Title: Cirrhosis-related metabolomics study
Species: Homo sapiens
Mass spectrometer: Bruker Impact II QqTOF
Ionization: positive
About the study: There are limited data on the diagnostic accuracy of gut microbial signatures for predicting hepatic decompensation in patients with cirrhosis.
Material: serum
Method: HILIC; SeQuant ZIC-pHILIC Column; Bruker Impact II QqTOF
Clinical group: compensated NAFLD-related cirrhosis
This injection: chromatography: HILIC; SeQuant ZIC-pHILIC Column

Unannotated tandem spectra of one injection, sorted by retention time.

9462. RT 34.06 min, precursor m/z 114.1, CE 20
70.1=65
114.1=100

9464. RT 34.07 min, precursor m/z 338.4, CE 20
73.0=50
90.1=100
338.4=89

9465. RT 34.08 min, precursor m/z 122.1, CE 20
122.1=100

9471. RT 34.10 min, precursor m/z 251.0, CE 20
197.0=74
224.0=100
242.0=86
251.0=49

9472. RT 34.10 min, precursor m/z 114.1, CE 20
70.1=100
114.1=95

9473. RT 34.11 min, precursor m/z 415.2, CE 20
119.1=100

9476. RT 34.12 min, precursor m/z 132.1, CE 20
86.1=100

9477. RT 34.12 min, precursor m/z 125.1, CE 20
125.1=100

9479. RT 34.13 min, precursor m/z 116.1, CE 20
70.1=48
72.1=100
114.1=25

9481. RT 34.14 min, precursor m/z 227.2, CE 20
67.1=59
81.1=69
83.1=55
95.1=94
109.1=100

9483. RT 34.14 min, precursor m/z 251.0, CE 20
197.0=60
224.0=100
242.0=84
251.0=44

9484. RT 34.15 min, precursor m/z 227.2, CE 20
95.1=100
109.1=66

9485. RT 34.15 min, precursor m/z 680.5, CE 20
607.4=17
663.5=100
664.5=46
665.5=12

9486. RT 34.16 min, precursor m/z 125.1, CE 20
84.0=80
125.1=100

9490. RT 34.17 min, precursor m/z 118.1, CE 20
72.1=100

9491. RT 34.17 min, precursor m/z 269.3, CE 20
99.0=14
224.0=69
237.2=17
242.0=67
251.0=100
252.0=32

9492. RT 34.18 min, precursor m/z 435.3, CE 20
119.1=100

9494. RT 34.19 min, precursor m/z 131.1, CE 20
86.1=100

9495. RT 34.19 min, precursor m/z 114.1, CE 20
70.1=91
114.1=100

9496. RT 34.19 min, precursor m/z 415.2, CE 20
119.1=100
135.1=33

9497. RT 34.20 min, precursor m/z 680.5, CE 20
607.4=27
608.4=11
663.5=100
664.5=53
665.5=11

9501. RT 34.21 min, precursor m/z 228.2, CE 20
67.1=73
81.1=66
95.1=100
109.1=73

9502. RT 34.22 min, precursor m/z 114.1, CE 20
70.1=100
114.1=87

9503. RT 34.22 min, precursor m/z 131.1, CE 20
84.1=28
86.1=100

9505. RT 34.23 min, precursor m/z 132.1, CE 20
86.1=100
89.1=29

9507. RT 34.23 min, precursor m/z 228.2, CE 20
81.1=45
95.1=100
109.1=57

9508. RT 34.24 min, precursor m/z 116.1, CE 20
70.1=24
72.1=100
114.1=18

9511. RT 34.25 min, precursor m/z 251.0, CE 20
197.0=47
224.0=100
242.0=59
251.0=36

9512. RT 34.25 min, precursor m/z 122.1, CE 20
122.1=100

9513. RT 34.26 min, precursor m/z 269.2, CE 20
99.0=15
224.0=61
242.0=49
251.0=100
252.0=32
